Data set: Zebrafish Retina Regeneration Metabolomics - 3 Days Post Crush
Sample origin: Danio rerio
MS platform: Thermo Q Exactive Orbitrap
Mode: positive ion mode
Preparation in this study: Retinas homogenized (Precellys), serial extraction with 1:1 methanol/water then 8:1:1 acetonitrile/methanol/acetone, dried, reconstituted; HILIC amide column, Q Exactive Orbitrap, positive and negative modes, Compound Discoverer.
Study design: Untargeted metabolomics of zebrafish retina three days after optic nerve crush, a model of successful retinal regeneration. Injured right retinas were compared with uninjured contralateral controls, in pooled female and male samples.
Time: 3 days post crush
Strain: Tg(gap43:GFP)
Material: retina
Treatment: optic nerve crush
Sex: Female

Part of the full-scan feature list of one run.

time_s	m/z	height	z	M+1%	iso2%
495	82.053	1.0e6	-	-	-
495	324.059	8.8e5	1	10	-
495	144.957	8.1e5	-	-	-
495	447.067	7.3e5	-	-	-
495	188.115	3.6e5	-	-	-
495	346.041	3.3e5	-	-	-
495	152.118	2.9e5	-	-	-
495	93.045	2.7e5	-	-	-
495	112.051	2.3e5	-	-	-
495	248.160	2.2e5	-	-	-
495	138.066	1.9e5	-	-	-
495	258.002	1.8e5	-	-	-
495	213.098	1.7e5	-	-	-
496	276.192	1.7e6	1	14	-
496	405.009	1.2e6	1	11	-
496	185.983	5.7e5	-	-	-
496	386.239	3.9e5	-	-	-
496	95.061	3.6e5	-	-	-
496	83.061	3.5e5	-	-	-
496	143.959	3.4e5	-	-	-
496	81.045	3.2e5	-	-	-
496	162.967	2.9e5	-	-	-
496	317.218	2.9e5	-	-	-
496	375.223	2.6e5	-	-	-
496	774.412	2.6e5	2	74	-
496	584.088	1.9e5	-	-	-
496	722.131	1.6e5	-	-	-
496	259.000	1.5e5	-	-	-
497	304.161	4.2e5	-	-	-
497	232.140	3.3e5	-	-	-
497	110.074	2.3e5	-	-	-
497	121.069	2.1e5	-	-	-
497	589.044	2.0e5	-	-	-
497	212.103	2.0e5	-	-	-
498	262.151	5.9e5	1	10	-
498	93.045	2.6e5	-	-	-
498	276.155	2.1e5	-	-	-
498	368.063	1.5e5	-	-	-
498	243.109	1.5e5	-	-	-
499	277.139	1.1e6	1	13	-
499	111.056	3.6e5	-	-	-
499	263.123	2.5e5	-	-	-
499	304.151	2.0e5	-	-	-
499	299.121	1.4e5	-	-	-
500	355.154	5.6e5	1	14	-
500	156.056	4.1e5	-	-	-
500	156.097	3.8e5	-	-	-
501	223.075	2.7e6	1	8	6
501	161.165	8.2e5	-	-	-
501	245.056	7.8e5	-	-	-
501	200.041	7.0e5	1	10	-
501	373.068	3.0e5	-	-	-
501	267.038	1.8e5	-	-	-
501	303.177	1.6e5	-	-	-
501	185.990	1.6e5	-	-	-
501	351.158	1.5e5	-	-	-
502	112.087	3.3e5	-	-	-
502	164.008	2.9e5	-	-	-
502	307.161	2.5e5	-	-	-
502	142.948	2.3e5	-	-	-
502	289.162	1.9e5	-	-	-
502	134.027	1.4e5	-	-	-
503	151.035	2.1e6	-	-	-
503	156.080	2.0e6	-	-	-
503	251.160	3.1e5	-	-	-
503	156.085	2.9e5	-	-	-
506	112.007	2.2e6	1	4	13
506	152.036	2.1e6	1	9	6
506	111.010	1.9e6	1	7	5
506	241.999	1.8e6	1	3	29
506	129.020	1.4e6	1	8	4
506	265.015	7.0e5	1	27	35
506	82.014	6.4e5	-	-	-
506	223.989	6.2e5	1	26	29
506	146.030	5.7e5	1	14	13
506	111.012	4.9e5	-	-	-
506	243.000	4.2e5	-	-	-
506	179.991	3.3e5	-	-	-
506	68.983	3.1e5	-	-	-
506	170.066	2.8e5	-	-	-
506	225.052	1.7e5	-	-	-
506	200.973	1.7e5	-	-	-
506	86.993	1.6e5	-	-	-
507	224.051	1.3e6	1	9	-
507	169.046	1.1e6	1	5	16
507	104.107	6.9e5	-	-	-
507	82.538	6.4e5	-	-	-
507	94.046	6.3e5	-	-	-
507	118.086	6.0e5	-	-	-
507	268.960	2.3e5	-	-	-
507	155.030	1.9e5	-	-	-
507	333.053	1.8e5	-	-	-
507	100.025	1.7e5	-	-	-
507	286.958	1.6e5	-	-	-
507	123.041	1.5e5	-	-	-
508	192.062	3.7e5	-	-	-
508	293.971	1.7e5	-	-	-
508	199.131	1.5e5	-	-	-
509	310.037	2.1e5	1	32	-
510	203.007	3.4e5	1	15	-
510	226.049	1.9e5	-	-	-
514	357.249	1.7e6	1	19	-
515	242.642	1.9e6	2	23	-
516	276.023	3.4e5	1	12	17
516	333.115	2.2e5	-	-	-
517	298.005	1.8e5	-	-	-
518	156.074	3.1e6	-	-	-
518	246.033	2.9e5	-	-	-
519	324.126	2.8e5	-	-	-
520	261.037	1.3e6	-	-	-
520	175.119	4.6e5	-	-	-
520	156.089	1.6e5	-	-	-
520	156.098	1.5e5	-	-	-
521	181.139	2.0e6	-	-	-
521	185.128	1.2e6	2	18	-
522	369.249	3.3e5	1	25	-
522	123.079	2.3e5	-	-	-
523	309.165	2.1e6	1	15	-
523	243.143	2.4e5	-	-	-
523	233.149	2.2e5	-	-	-
525	205.155	3.2e5	1	14	-
525	606.084	1.4e5	-	-	-
526	851.263	8.1e5	1	31	10
526	81.045	2.4e5	-	-	-
526	444.031	2.2e5	-	-	-
526	127.039	1.7e5	-	-	-
526	97.029	1.7e5	-	-	-
526	85.029	1.6e5	-	-	-
527	399.144	9.4e5	1	17	-
527	325.160	3.6e5	-	-	-
527	846.308	1.7e5	-	-	-
528	243.158	2.4e5	-	-	-
528	373.068	1.9e5	-	-	-
529	200.041	8.3e5	-	-	-
529	179.062	3.5e5	-	-	-
529	283.019	3.3e5	-	-	-
531	240.029	2.0e5	-	-	-
532	164.008	3.4e5	-	-	-
532	185.990	2.0e5	-	-	-
535	142.948	5.4e5	-	-	-
535	164.930	2.1e5	-	-	-
536	427.095	9.4e5	1	15	10
536	177.123	4.0e5	-	-	-
536	449.077	4.0e5	1	16	-
537	156.081	6.7e5	-	-	-
538	603.023	1.9e5	-	-	-
539	405.009	6.5e5	-	-	-
540	511.096	5.8e5	1	17	-
540	104.107	3.9e5	-	-	-
541	489.114	2.4e6	1	15	3
542	156.071	2.0e5	-	-	-
543	246.181	1.5e5	-	-	-
544	307.083	2.8e6	2	20	-
544	635.141	1.5e6	1	22	8
544	332.095	5.2e5	-	-	-
544	344.058	4.4e5	1	16	-
544	308.081	2.8e5	-	-	-
544	484.116	2.6e5	-	-	-
544	657.122	2.4e5	-	-	-
544	130.050	1.9e5	-	-	-
544	68.128	1.8e5	-	-	-
544	147.076	1.4e5	-	-	-
545	176.103	2.2e6	1	7	-
545	148.060	1.4e5	-	-	-
546	104.107	4.5e5	-	-	-
547	651.105	2.1e5	1	22	-
547	487.213	1.6e5	-	-	-
548	326.056	3.1e5	2	27	-
549	179.062	1.8e5	-	-	-
549	85.029	1.7e5	-	-	-
550	127.039	1.6e5	-	-	-
550	97.029	1.6e5	-	-	-
554	345.030	1.6e5	-	-	-
557	129.979	2.3e5	-	-	-
557	344.875	1.6e5	-	-	-
558	167.013	2.9e6	1	6	-
558	84.960	2.6e6	-	-	-
558	143.997	2.1e6	1	3	-
558	362.886	1.4e5	-	-	-
559	214.917	1.1e6	1	4	-
559	232.928	6.7e5	-	-	-
559	255.944	4.6e5	1	6	-
559	177.958	4.0e5	-	-	-
559	195.968	3.0e5	-	-	-
559	273.954	2.5e5	-	-	-
559	208.039	2.1e5	-	-	-
559	284.899	1.7e5	-	-	-
560	185.023	2.3e5	-	-	-
560	266.889	1.5e5	-	-	-
563	136.931	2.0e5	-	-	-
564	282.905	5.5e5	-	-	-
564	300.915	2.5e5	-	-	-
565	152.947	5.1e5	-	-	-
566	350.892	1.9e5	-	-	-
566	218.984	1.7e5	-	-	-
574	204.918	2.9e5	-	-	-
575	222.929	1.6e5	-	-	-
583	226.900	2.0e5	-	-	-
589	178.059	7.2e5	1	7	-
589	181.139	4.8e5	-	-	-
590	184.069	1.7e5	-	-	-
594	184.069	1.5e5	-	-	-
597	125.986	3.1e6	-	-	-
598	204.134	2.9e6	-	-	-
599	298.187	3.1e5	1	18	-
602	176.103	1.7e6	-	-	-
602	205.138	2.5e5	-	-	-
606	184.078	2.6e5	-	-	-
611	367.139	4.0e5	1	13	-
612	222.029	3.4e5	-	-	-
612	184.077	1.8e5	1	22	-
612	146.982	1.7e5	-	-	-
614	184.070	2.7e5	-	-	-
615	389.121	2.3e5	-	-	-
615	336.013	1.4e5	-	-	-
616	268.025	3.0e5	-	-	-
616	290.007	1.5e5	-	-	-
621	228.037	3.0e5	-	-	-
624	184.070	1.9e5	-	-	-
627	146.165	1.9e5	-	-	-
628	206.653	1.9e5	-	-	-
629	326.014	2.8e5	-	-	-
630	104.107	2.4e5	-	-	-
632	206.152	8.0e5	-	-	-
637	156.077	2.2e6	-	-	-
637	134.081	1.5e5	-	-	-
647	288.922	2.8e5	-	-	-
652	191.147	4.9e5	-	-	-
654	176.128	2.2e5	-	-	-
655	220.934	3.8e5	-	-	-
669	122.097	2.9e6	-	-	-
671	90.977	3.2e5	-	-	-
671	262.907	2.3e5	-	-	-
674	200.974	2.3e5	-	-	-
675	226.951	2.6e5	-	-	-
677	164.930	8.5e5	-	-	-
680	135.102	3.0e6	-	-	-
683	84.081	2.9e6	-	-	-
683	142.948	1.2e6	-	-	-
684	200.974	3.4e5	-	-	-
684	320.933	1.5e5	-	-	-
685	366.040	2.1e5	-	-	-
689	344.058	4.5e5	1	13	-
691	200.974	4.2e5	-	-	-
698	135.101	3.1e6	-	-	-
698	297.082	3.3e5	-	-	-
698	223.063	2.9e5	-	-	-
698	83.061	2.7e5	-	-	-
700	221.153	3.1e5	1	17	-
702	173.081	3.7e5	-	-	-
708	137.107	1.7e5	-	-	-
720	137.107	1.8e5	-	-	-
726	137.107	2.0e5	-	-	-
736	122.097	2.3e6	-	-	-
744	124.087	2.7e6	-	-	-
744	137.107	2.0e5	-	-	-
746	122.097	2.6e6	-	-	-
755	122.097	3.0e6	-	-	-
761	122.097	3.1e6	-	-	-
762	163.133	5.4e5	-	-	-
767	122.097	3.3e6	-	-	-
769	137.107	1.9e5	-	-	-
772	122.097	3.4e6	-	-	-
772	147.092	2.7e6	-	-	-
773	108.081	3.4e6	-	-	-
776	137.107	1.9e5	-	-	-
782	163.133	5.0e5	-	-	-
786	137.107	2.0e5	-	-	-
801	137.107	2.1e5	-	-	-
803	149.117	6.4e5	-	-	-
807	163.133	5.2e5	-	-	-
808	149.117	6.2e5	-	-	-
826	137.107	1.8e5	-	-	-
831	137.107	2.0e5	-	-	-
839	137.107	1.9e5	-	-	-
841	163.133	5.3e5	-	-	-
849	150.128	2.6e6	-	-	-
850	149.117	6.3e5	-	-	-
850	163.133	5.2e5	-	-	-
852	137.107	2.0e5	-	-	-
864	164.143	1.6e6	-	-	-
865	163.133	5.3e5	-	-	-
870	137.107	2.1e5	-	-	-
875	163.133	5.0e5	-	-	-
878	137.107	2.1e5	-	-	-
879	163.133	5.0e5	-	-	-
889	137.107	2.2e5	-	-	-
893	163.133	5.2e5	-	-	-
